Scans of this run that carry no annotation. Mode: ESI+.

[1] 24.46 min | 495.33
236.1286 → 11
237.1392 → 3
476.3244 → 48
477.3152 → 100
478.3109 → 35

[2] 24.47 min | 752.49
236.1193 → 12
448.3085 → 3
466.3095 → 2
476.3577 → 100
477.3691 → 23
494.3246 → 87
495.3036 → 23
504.3754 → 4
520.3996 → 2
522.3616 → 4

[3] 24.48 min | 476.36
144.0624 → 100
145.0818 → 5
162.0997 → 7
200.1526 → 24
218.1079 → 5
389.3000 → 25
390.2555 → 5
432.3170 → 52
433.3892 → 11

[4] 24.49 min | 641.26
177.0424 → 12
221.0365 → 19
227.1464 → 13
265.1564 → 27
271.1706 → 40
309.1006 → 20
315.1744 → 56
353.0631 → 20
371.3341 → 9
397.0380 → 9
415.1643 → 18
459.2448 → 100
553.2556 → 43
597.3734 → 44

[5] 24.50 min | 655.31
220.9771 → 22
241.1165 → 15
265.1394 → 39
285.0713 → 40
309.0583 → 31
329.1122 → 68
353.2407 → 13
371.2499 → 12
397.0706 → 9
415.1940 → 10
459.2218 → 100
523.2792 → 15
567.3154 → 32
611.2989 → 39

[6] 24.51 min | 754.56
236.1622 → 17
237.1765 → 5
476.3085 → 94
477.3108 → 100
478.3629 → 40
479.3549 → 7
494.3347 → 87
495.3615 → 92
496.3300 → 36
497.3355 → 6
504.3764 → 4
505.3039 → 3
522.3044 → 4
523.3903 → 4

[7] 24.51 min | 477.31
144.0017 → 100
145.0295 → 18
162.1498 → 12
163.0548 → 3
200.0104 → 25
201.2005 → 4
218.0519 → 6
389.2847 → 12
390.2593 → 13
391.2791 → 4
432.2899 → 33
433.4156 → 45
434.4193 → 14

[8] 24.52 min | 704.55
236.1149 → 15
428.3454 → 45
429.4297 → 9
446.2979 → 29
447.3517 → 5
456.2777 → 3
474.3985 → 3
476.2805 → 82
477.3107 → 24
494.3323 → 100
495.2973 → 27
686.2579 → 2

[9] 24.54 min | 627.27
176.9808 → 33
221.0451 → 31
257.0963 → 56
265.1333 → 28
301.1397 → 68
309.1047 → 23
353.1310 → 36
371.1675 → 20
415.2547 → 15
441.1095 → 13
451.2844 → 13
459.2672 → 100
539.2626 → 48
583.3151 → 46

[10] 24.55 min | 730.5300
236.1106 → 8
309.1188 → 5
453.4513 → 6
454.3552 → 9
472.3918 → 6
476.2855 → 15
477.3751 → 10
494.3241 → 20
495.3179 → 12
496.3518 → 6
503.2833 → 27
575.5377 → 19
713.2911 → 100
714.3112 → 14

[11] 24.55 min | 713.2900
221.1383 → 12
265.0924 → 14
309.0833 → 18
327.1761 → 4
343.1364 → 20
353.2292 → 9
371.1909 → 4
397.0131 → 6
415.2752 → 15
459.2266 → 8
485.2388 → 5
503.2614 → 100
625.4765 → 15
669.3488 → 19

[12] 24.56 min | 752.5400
236.1443 → 12
448.3529 → 3
466.3411 → 2
476.3287 → 100
477.3815 → 24
494.3643 → 92
495.3731 → 20
502.3237 → 2
504.3773 → 3
520.3531 → 2
522.3776 → 3

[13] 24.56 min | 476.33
143.9604 → 100
145.1101 → 4
162.0280 → 12
200.0803 → 24
218.0896 → 5
241.1667 → 4
389.2001 → 22
390.3491 → 4
432.2883 → 61
433.3561 → 13

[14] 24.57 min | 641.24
177.0035 → 16
221.0091 → 32
227.0957 → 17
265.1011 → 28
271.1442 → 43
309.1481 → 37
315.0657 → 79
353.1586 → 17
371.2692 → 17
397.0842 → 12
415.2847 → 24
459.1792 → 100
553.3146 → 34
597.3208 → 39

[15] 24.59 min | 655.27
221.0538 → 17
241.2124 → 9
265.1352 → 38
285.2436 → 43
309.1285 → 17
329.1177 → 56
353.2227 → 19
371.1824 → 16
397.1964 → 11
415.2717 → 17
435.2747 → 11
459.1980 → 100
567.3337 → 32
611.2222 → 48

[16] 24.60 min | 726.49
236.1145 → 33
448.3350 → 69
449.3185 → 44
450.3086 → 53
466.2736 → 45
467.3195 → 28
468.3735 → 38
476.3146 → 86
477.2917 → 62
478.3708 → 80
494.3947 → 100
495.3531 → 65
496.3355 → 82
639.4563 → 59

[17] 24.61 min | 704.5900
236.0872 → 16
427.4721 → 2
428.3786 → 41
429.3347 → 8
446.3546 → 28
447.3757 → 5
456.3952 → 3
459.2156 → 5
474.4379 → 3
476.2900 → 80
477.2741 → 24
494.3174 → 100
495.3397 → 25
686.2009 → 6

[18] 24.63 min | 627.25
176.9995 → 16
221.0906 → 23
257.1288 → 43
265.0313 → 27
301.0876 → 54
309.1251 → 28
353.0964 → 16
363.2466 → 14
371.2321 → 17
407.2701 → 12
459.3068 → 100
495.2625 → 11
539.3643 → 31
583.3903 → 42

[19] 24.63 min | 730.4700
236.0788 → 4
265.1101 → 4
309.0554 → 5
343.2144 → 5
454.3714 → 4
472.3445 → 4
476.2771 → 8
477.3169 → 5
494.2556 → 13
495.3584 → 5
503.1859 → 26
575.5353 → 11
713.2999 → 100
714.4303 → 11

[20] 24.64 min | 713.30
221.1801 → 14
265.0216 → 10
309.2095 → 13
311.1972 → 4
343.0269 → 13
353.2309 → 10
371.2176 → 4
415.2274 → 11
459.2476 → 7
485.1848 → 4
503.3157 → 100
625.2955 → 15
669.3973 → 13
695.0497 → 4

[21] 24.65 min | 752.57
236.0781 → 12
448.3437 → 2
476.3066 → 100
477.3027 → 27
494.3382 → 91
495.3228 → 22
504.3550 → 4
521.3797 → 2
522.3674 → 4

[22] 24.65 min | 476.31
143.9779 → 100
145.0912 → 6
162.0447 → 13
200.0598 → 18
201.1769 → 3
218.1807 → 5
389.2946 → 28
390.1706 → 4
432.3053 → 64
433.3049 → 17

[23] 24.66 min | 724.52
236.1217 → 19
448.3026 → 72
449.3839 → 19
466.2924 → 50
467.3033 → 12
476.3207 → 100
477.3422 → 26
494.3111 → 100
495.3078 → 23

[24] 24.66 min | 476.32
144.0833 → 100
145.1144 → 4
161.0710 → 3
162.0673 → 11
200.0987 → 29
218.1500 → 7
389.2197 → 21
390.2674 → 3
432.3162 → 65
433.3795 → 12

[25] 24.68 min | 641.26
177.0638 → 20
221.0802 → 29
227.2326 → 24
264.9796 → 35
271.0955 → 55
309.0762 → 21
315.0644 → 74
353.2103 → 22
371.1678 → 20
415.3249 → 17
459.2423 → 100
509.4783 → 19
553.3972 → 31
597.3934 → 59

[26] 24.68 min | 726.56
236.1057 → 33
448.3206 → 65
449.3224 → 54
450.2898 → 48
466.2820 → 42
467.3260 → 35
468.3605 → 34
476.2839 → 83
477.3267 → 89
478.3290 → 52
494.3547 → 100
495.3250 → 92
496.3300 → 58
639.4290 → 31

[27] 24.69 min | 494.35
236.0958 → 11
237.1456 → 3
476.2953 → 100
477.3233 → 90

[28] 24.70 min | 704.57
236.1845 → 16
428.3843 → 49
429.3305 → 9
446.3720 → 26
447.4021 → 4
448.3760 → 3
456.4330 → 4
459.2217 → 6
474.4032 → 3
476.3609 → 87
477.3419 → 24
494.3137 → 100
495.3306 → 30
686.3058 → 8

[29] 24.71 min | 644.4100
257.0804 → 4
265.1034 → 3
301.1447 → 5
309.2086 → 4
353.1179 → 2
459.2474 → 9
539.2172 → 6
583.4195 → 4
615.1893 → 25
616.2006 → 15
617.3574 → 8
627.2267 → 100
628.3279 → 7

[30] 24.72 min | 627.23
176.9890 → 22
220.9994 → 23
257.1277 → 33
265.2040 → 21
301.1006 → 52
309.1404 → 22
327.3040 → 11
353.0953 → 16
407.3229 → 10
415.2256 → 17
459.3334 → 100
495.0485 → 9
539.2815 → 36
583.3156 → 40

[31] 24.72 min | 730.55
265.0591 → 3
309.1150 → 4
343.0971 → 5
353.1292 → 3
454.3535 → 4
476.3535 → 7
477.3013 → 3
494.3246 → 6
495.2888 → 4
503.2047 → 25
575.4990 → 7
625.3165 → 3
713.2862 → 100
714.3718 → 14

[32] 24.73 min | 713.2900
221.1011 → 16
265.1302 → 17
283.1789 → 6
299.1351 → 4
309.0760 → 14
342.9807 → 15
353.1676 → 6
371.2489 → 6
397.1904 → 7
415.2726 → 9
459.2327 → 10
503.1938 → 100
625.3329 → 11
669.1942 → 10

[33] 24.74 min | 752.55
236.1031 → 12
448.3303 → 4
466.2654 → 2
476.3060 → 100
477.2993 → 25
494.3270 → 88
495.3324 → 21
504.3961 → 4
522.4236 → 4

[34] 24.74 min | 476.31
144.0655 → 100
145.1005 → 7
162.0945 → 11
200.1187 → 27
201.0565 → 2
218.0840 → 6
389.2881 → 26
390.2885 → 4
432.3380 → 67
433.4350 → 11

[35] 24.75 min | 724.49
236.1716 → 19
448.3387 → 65
449.3056 → 18
466.2925 → 50
467.3159 → 10
476.2983 → 97
477.2975 → 25
494.3467 → 100
495.3475 → 23
706.3884 → 2

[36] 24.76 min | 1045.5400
643.1071 → 48
765.1784 → 65
766.1359 → 94
767.1903 → 100
768.2856 → 100
905.2523 → 52
984.4086 → 92
985.5061 → 89
986.5024 → 88
1000.4944 → 50
1002.5691 → 73
1026.3612 → 64
1027.4998 → 73
1028.4668 → 89

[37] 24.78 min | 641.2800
177.1497 → 22
220.9887 → 27
227.1391 → 56
265.0859 → 37
271.1855 → 53
309.1175 → 29
315.1089 → 49
353.1799 → 31
371.2963 → 17
415.2500 → 17
441.0754 → 13
459.1439 → 100
553.3642 → 34
597.2979 → 47

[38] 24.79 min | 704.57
236.1314 → 16
428.2881 → 46
429.3850 → 9
446.3783 → 26
447.3611 → 6
456.4227 → 3
459.1905 → 12
474.3560 → 4
476.2851 → 88
477.3022 → 21
494.3247 → 100
495.2946 → 27
686.2350 → 10
687.2233 → 3

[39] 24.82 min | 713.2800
221.1878 → 14
265.0482 → 18
298.8133 → 7
309.1108 → 13
343.2574 → 17
353.1758 → 17
371.2053 → 8
397.1988 → 9
415.1812 → 10
459.3677 → 17
503.2031 → 100
625.2724 → 17
669.2963 → 16
694.4877 → 5

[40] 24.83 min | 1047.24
575.2216 → 8
643.1431 → 24
644.1071 → 3
767.3357 → 3
768.1495 → 14
769.2277 → 2
853.3942 → 3
921.1825 → 100
922.2590 → 3
1028.6522 → 4

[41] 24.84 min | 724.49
236.1489 → 20
448.3223 → 71
449.3044 → 17
466.3040 → 46
467.3314 → 9
476.2762 → 99
477.3717 → 25
494.3110 → 100
495.3533 → 26
706.3333 → 3

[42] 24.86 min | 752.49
236.1328 → 12
448.2946 → 4
476.3395 → 100
477.3290 → 25
494.3119 → 87
495.3000 → 21
504.3548 → 4
520.3089 → 2
522.3384 → 4

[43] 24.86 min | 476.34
144.0131 → 100
145.1551 → 6
162.0679 → 9
200.0317 → 25
201.1736 → 3
218.0992 → 6
241.1540 → 2
389.2621 → 21
390.2968 → 4
432.3397 → 62
433.4183 → 14

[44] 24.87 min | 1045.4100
765.1541 → 67
766.1521 → 100
767.2401 → 78
768.1934 → 40
905.0608 → 40
906.1371 → 36
983.4004 → 36
984.4448 → 97
985.5271 → 80
986.5353 → 61
1001.5732 → 50
1026.6971 → 45
1027.5859 → 49
1028.5555 → 64

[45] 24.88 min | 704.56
236.0699 → 17
428.3113 → 42
429.3961 → 9
446.3265 → 26
447.3298 → 6
459.2056 → 18
474.3992 → 4
476.2841 → 79
477.2905 → 23
494.3201 → 100
495.3261 → 30
504.2488 → 3
686.2262 → 14
687.1677 → 3

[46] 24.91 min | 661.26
220.9949 → 11
235.0821 → 12
247.1769 → 17
265.0103 → 11
291.1405 → 100
299.2172 → 10
309.0336 → 13
317.2962 → 10
335.1924 → 41
397.2452 → 15
529.2144 → 12
535.1662 → 32
573.2103 → 25
617.2742 → 32

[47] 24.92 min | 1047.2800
575.2561 → 5
643.1856 → 19
767.3138 → 4
768.1296 → 10
853.2828 → 2
921.2550 → 100
922.1044 → 3
1028.5625 → 2

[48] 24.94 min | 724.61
236.1729 → 18
448.3052 → 66
449.2711 → 17
466.3226 → 43
467.3354 → 10
476.3031 → 92
477.3344 → 24
494.2770 → 100
495.3062 → 24
706.2189 → 4

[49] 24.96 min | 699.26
221.1048 → 13
265.0979 → 8
267.2077 → 9
284.8896 → 8
309.1879 → 17
328.9522 → 19
353.1893 → 9
371.2838 → 9
397.0728 → 9
415.1880 → 13
459.2401 → 14
503.2440 → 100
611.2042 → 18
655.3098 → 17

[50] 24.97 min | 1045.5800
643.2610 → 44
765.0992 → 40
766.1561 → 100
767.1697 → 68
768.2249 → 71
909.4154 → 34
984.4832 → 65
985.5887 → 52
986.4347 → 47
1001.5281 → 31
1002.5022 → 49
1026.6332 → 40
1027.6345 → 32
1028.5264 → 93

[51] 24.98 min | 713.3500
221.0549 → 16
265.0143 → 23
299.0685 → 25
309.1588 → 18
343.1756 → 42
353.1288 → 19
397.0763 → 22
415.2668 → 9
449.3607 → 6
459.2887 → 17
503.3011 → 100
607.2980 → 6
625.3587 → 22
669.3436 → 32

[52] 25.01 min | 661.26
221.1550 → 8
235.0823 → 15
247.2893 → 26
255.0487 → 11
265.0288 → 16
291.1143 → 100
309.2443 → 18
317.1259 → 10
335.1873 → 45
353.0722 → 12
379.0091 → 8
535.1968 → 29
573.2737 → 23
617.2179 → 37

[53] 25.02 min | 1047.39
575.2604 → 7
643.1768 → 23
644.2425 → 3
750.2117 → 2
767.3013 → 4
768.0855 → 14
769.1255 → 3
853.2825 → 3
921.2383 → 100
922.2594 → 4
1002.5150 → 3
1028.3730 → 4
1029.3976 → 2

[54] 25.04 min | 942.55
604.2980 → 23
605.3278 → 20
619.3586 → 13
620.3148 → 21
646.2997 → 26
647.2985 → 11
664.2746 → 60
665.3001 → 20
866.5717 → 15
883.5730 → 100
884.5341 → 56
898.5026 → 14
924.4790 → 31
925.5599 → 19

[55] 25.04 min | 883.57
532.3035 → 32
533.3334 → 16
544.2482 → 18
586.2394 → 25
587.2542 → 11
588.2860 → 18
604.2806 → 100
605.3321 → 58
606.3784 → 8
706.9615 → 8
866.5023 → 95
867.5649 → 48
868.5649 → 17
869.5558 → 8

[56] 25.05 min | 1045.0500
764.1982 → 45
765.1711 → 79
766.1044 → 100
767.2644 → 38
984.4954 → 66
985.5018 → 42
986.5001 → 35
987.3936 → 21
1000.2521 → 27
1001.2675 → 19
1012.3151 → 19
1025.6775 → 32
1026.5592 → 48
1027.5203 → 24

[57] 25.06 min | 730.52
221.1070 → 3
265.1626 → 4
299.1196 → 4
309.1353 → 4
343.1099 → 7
353.2343 → 3
397.1412 → 2
476.3857 → 2
503.2298 → 16
575.4831 → 2
625.3328 → 3
669.2753 → 4
713.3049 → 100
714.3113 → 13

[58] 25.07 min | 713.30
221.1122 → 13
265.1113 → 14
299.1707 → 28
309.1542 → 26
343.2253 → 42
353.1143 → 23
397.1721 → 16
415.2042 → 13
459.3168 → 13
503.2458 → 100
581.4122 → 11
625.2050 → 21
668.9130 → 10
669.5497 → 28

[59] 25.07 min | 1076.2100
685.4238 → 2
704.1669 → 44
736.1793 → 20
753.1616 → 4
754.1790 → 8
780.1394 → 100
797.3553 → 4
798.1130 → 13
1014.3906 → 5
1016.3735 → 2
1031.4885 → 3
1032.3711 → 25
1057.7365 → 4
1058.3611 → 19

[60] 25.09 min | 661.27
221.0428 → 12
247.1733 → 16
264.9651 → 12
291.2700 → 100
299.0873 → 14
309.0001 → 13
317.2085 → 16
335.1330 → 29
343.1631 → 14
353.2183 → 14
529.3245 → 12
535.2441 → 37
573.3448 → 19
617.2464 → 34

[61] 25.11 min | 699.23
221.1195 → 14
265.0618 → 18
309.1691 → 15
329.1656 → 26
353.2055 → 13
371.2547 → 5
397.2023 → 9
415.2651 → 9
459.2844 → 14
485.1346 → 8
503.2361 → 100
523.4570 → 5
611.2599 → 10
655.3776 → 24

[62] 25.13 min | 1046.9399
575.1212 → 9
643.2010 → 28
750.1552 → 3
767.3362 → 5
768.1710 → 21
769.2946 → 3
853.1758 → 3
920.1772 → 4
921.2010 → 100
985.5090 → 3
986.5032 → 2
1002.4674 → 4
1028.4921 → 8
1029.5636 → 3

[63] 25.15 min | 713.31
221.1716 → 11
265.0646 → 21
299.1877 → 46
309.0500 → 24
343.1013 → 68
353.2096 → 28
371.2481 → 12
397.1646 → 17
449.2444 → 19
503.2264 → 100
537.3085 → 14
581.2979 → 14
625.3149 → 31
669.3195 → 44

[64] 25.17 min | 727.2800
221.1429 → 34
265.0079 → 42
309.1464 → 27
313.2056 → 52
353.2072 → 23
357.2507 → 94
397.2534 → 16
415.1671 → 27
419.3228 → 16
463.1676 → 15
503.3217 → 100
595.3857 → 20
639.3598 → 48
683.3809 → 63

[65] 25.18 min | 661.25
221.1199 → 11
235.1331 → 11
247.2327 → 17
265.1612 → 12
291.1644 → 100
299.2288 → 17
309.0925 → 13
335.1812 → 41
343.2410 → 11
353.1175 → 11
529.2801 → 11
535.2376 → 31
573.3041 → 30
617.3331 → 26

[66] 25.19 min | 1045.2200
748.1917 → 17
763.1639 → 19
764.1842 → 37
765.2233 → 100
766.1963 → 68
767.1619 → 42
768.2562 → 51
919.1246 → 30
984.3434 → 66
985.4510 → 28
986.4539 → 25
1001.5391 → 18
1025.9650 → 31
1028.3599 → 30

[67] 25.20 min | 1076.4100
685.4585 → 3
704.1511 → 46
705.2338 → 3
736.1923 → 23
753.1738 → 6
754.1907 → 11
780.0992 → 100
781.0901 → 6
797.2557 → 5
798.1904 → 16
1014.3271 → 6
1031.6370 → 5
1032.4285 → 25
1058.2532 → 25

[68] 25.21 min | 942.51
604.3260 → 20
605.3434 → 17
619.3130 → 8
620.3362 → 16
628.2488 → 9
646.3370 → 19
664.2963 → 45
665.3626 → 15
866.5592 → 17
867.6140 → 9
883.4995 → 100
884.6070 → 50
924.4962 → 28
925.5399 → 14

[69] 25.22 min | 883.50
532.2578 → 36
533.3027 → 21
544.2616 → 13
586.2673 → 29
587.2993 → 13
588.3393 → 15
589.3317 → 5
604.2084 → 98
605.3099 → 60
606.3098 → 8
866.4969 → 100
867.5440 → 59
868.5042 → 20
869.5909 → 13

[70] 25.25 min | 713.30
221.1130 → 17
265.0742 → 31
299.1758 → 48
309.1675 → 36
343.1508 → 61
352.9816 → 30
397.1548 → 16
415.3339 → 17
459.2687 → 13
503.3218 → 100
581.2642 → 20
625.3824 → 41
669.3697 → 75
695.1209 → 15

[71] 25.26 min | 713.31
221.0074 → 19
265.0197 → 40
299.1166 → 57
309.0853 → 45
343.1230 → 82
353.1537 → 25
397.2070 → 18
415.1974 → 10
493.3644 → 12
503.2744 → 100
537.2603 → 13
581.2256 → 12
625.3903 → 39
669.3264 → 36

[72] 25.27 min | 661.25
220.9636 → 13
235.1319 → 12
247.1373 → 26
255.1165 → 10
265.1188 → 16
291.2486 → 100
299.1438 → 14
309.1474 → 13
317.1941 → 12
323.0561 → 9
335.0845 → 35
535.1660 → 30
573.3229 → 31
617.3154 → 44

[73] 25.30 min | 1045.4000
764.2179 → 40
765.1617 → 68
766.1244 → 63
767.1703 → 51
768.1627 → 100
905.1642 → 29
919.1753 → 39
984.4673 → 51
985.4690 → 27
986.4286 → 31
1000.6672 → 25
1026.4519 → 29
1027.4351 → 42
1028.4636 → 46

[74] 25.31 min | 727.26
221.0240 → 22
265.1614 → 37
269.1758 → 21
309.2171 → 36
313.1236 → 36
353.2607 → 40
357.1583 → 77
397.0918 → 17
415.2326 → 25
503.3321 → 100
551.4250 → 19
595.3000 → 26
639.2756 → 60
683.3606 → 61

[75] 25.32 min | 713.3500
221.1532 → 17
265.0180 → 28
299.1677 → 44
309.1573 → 35
343.1508 → 45
353.1556 → 23
397.1418 → 16
415.1767 → 18
503.2772 → 100
581.3478 → 14
625.4054 → 51
669.4028 → 49
695.1779 → 28
696.1690 → 24

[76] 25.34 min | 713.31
221.1359 → 25
255.1956 → 14
264.9637 → 31
299.1561 → 60
309.0811 → 32
343.1422 → 74
353.0726 → 28
449.2672 → 16
459.2597 → 17
493.2814 → 15
503.2033 → 100
581.3837 → 20
625.4082 → 40
669.4000 → 48

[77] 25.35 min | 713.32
220.9980 → 22
265.1241 → 31
299.1005 → 52
309.1366 → 28
343.0802 → 76
353.0536 → 24
397.1874 → 17
415.1814 → 14
459.2060 → 15
493.2607 → 12
503.2101 → 100
581.3391 → 12
625.3891 → 42
669.3397 → 47

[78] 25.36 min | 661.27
221.0320 → 13
235.1213 → 25
247.1851 → 20
254.9990 → 16
265.0390 → 15
291.2433 → 100
299.2248 → 15
309.1447 → 17
317.1792 → 23
335.1106 → 41
343.2144 → 16
535.2830 → 42
573.2473 → 30
617.3099 → 42

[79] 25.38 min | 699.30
221.0016 → 12
265.1322 → 16
285.1820 → 18
309.0320 → 18
329.1469 → 32
353.1057 → 18
397.1434 → 9
459.1459 → 11
485.3270 → 8
503.3146 → 100
567.4457 → 12
593.3265 → 10
611.3251 → 29
655.5067 → 27

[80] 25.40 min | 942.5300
604.3385 → 20
605.2922 → 17
619.4351 → 10
620.3327 → 13
646.3215 → 15
664.2894 → 46
665.2978 → 15
866.5375 → 17
867.5896 → 11
882.9362 → 11
883.5875 → 100
884.5022 → 57
924.6065 → 23
925.5367 → 15

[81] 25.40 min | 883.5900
531.0076 → 5
532.2266 → 43
533.3124 → 19
544.2639 → 11
586.2168 → 24
587.3215 → 12
588.3401 → 11
604.2527 → 99
605.2685 → 60
606.2019 → 8
866.5734 → 100
867.5652 → 48
868.5064 → 21
869.6163 → 13

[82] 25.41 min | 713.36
221.1422 → 16
265.0895 → 37
299.2449 → 49
309.1489 → 33
343.1637 → 70
353.1541 → 25
397.2164 → 15
415.1885 → 17
503.3081 → 100
581.3698 → 15
625.3474 → 44
669.3193 → 49
694.2186 → 16
695.2357 → 20

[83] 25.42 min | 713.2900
221.0062 → 24
265.0201 → 31
299.1787 → 54
309.0660 → 30
343.2355 → 58
353.1411 → 25
397.2437 → 19
449.4749 → 11
493.3788 → 14
503.2324 → 100
537.2557 → 18
581.3999 → 13
625.3452 → 35
669.4085 → 47

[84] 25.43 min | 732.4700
220.9973 → 3
265.0660 → 4
299.1326 → 5
309.0687 → 5
343.1107 → 8
344.1305 → 5
353.1575 → 4
503.2902 → 8
504.2535 → 5
625.4176 → 3
669.3453 → 3
713.3536 → 100
714.3141 → 92
715.3331 → 17

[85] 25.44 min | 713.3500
221.1265 → 21
265.1337 → 35
299.1369 → 50
309.1229 → 24
343.1575 → 74
353.2269 → 55
397.1605 → 20
441.2090 → 16
449.2838 → 12
503.2996 → 100
537.3530 → 14
581.3144 → 17
625.3954 → 32
669.3510 → 42

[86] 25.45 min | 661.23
235.1273 → 11
247.1516 → 16
255.1678 → 9
265.0920 → 14
291.2722 → 100
299.1893 → 11
309.0515 → 20
317.1637 → 13
323.1219 → 9
335.0126 → 25
441.2962 → 12
535.1744 → 35
573.2429 → 22
617.2772 → 39

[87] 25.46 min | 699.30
221.0890 → 25
223.1932 → 13
265.1730 → 23
285.1158 → 69
309.0507 → 34
329.0533 → 75
353.1203 → 21
397.0826 → 22
415.3652 → 16
459.1724 → 18
503.2688 → 100
611.2090 → 51
655.3563 → 36
681.1481 → 17

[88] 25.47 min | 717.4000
256.0102 → 55
342.9647 → 29
344.9552 → 20
346.8909 → 31
390.3411 → 28
401.1506 → 28
460.1405 → 19
488.2743 → 22
492.9352 → 25
506.2018 → 20
632.6609 → 32
673.2484 → 100
684.3654 → 21
699.6691 → 21

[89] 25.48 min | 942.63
604.3986 → 16
605.3188 → 17
620.3491 → 12
628.2593 → 9
646.2827 → 17
647.2851 → 9
664.3080 → 40
665.3853 → 14
866.5605 → 15
867.5438 → 9
883.5201 → 100
884.5301 → 51
924.5541 → 24
925.5558 → 15

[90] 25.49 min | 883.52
532.2149 → 39
533.2693 → 18
544.2020 → 10
545.2347 → 5
586.2215 → 22
587.2680 → 10
588.2207 → 10
604.2538 → 91
605.2628 → 50
606.3477 → 5
866.5185 → 100
867.5522 → 55
868.4813 → 24
869.6120 → 12

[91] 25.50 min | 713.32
221.1781 → 18
265.1066 → 40
299.1733 → 56
309.1313 → 43
343.0612 → 92
353.1506 → 34
441.1508 → 28
456.3208 → 19
459.2007 → 22
474.3465 → 20
503.2503 → 100
625.2767 → 32
669.2673 → 46
695.0540 → 27

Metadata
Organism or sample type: Ostreococcus marinus
MS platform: LTQ XL
Preparation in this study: Total lipid extracts of phytoplankton cultures analysed by LC-MS on an LTQ XL in positive ion mode.
Method: LTQ XL, positive mode
Extract: total lipid extract
Project: Eukaryotic marine phytoplankton cultures total lipid extracts positive mode
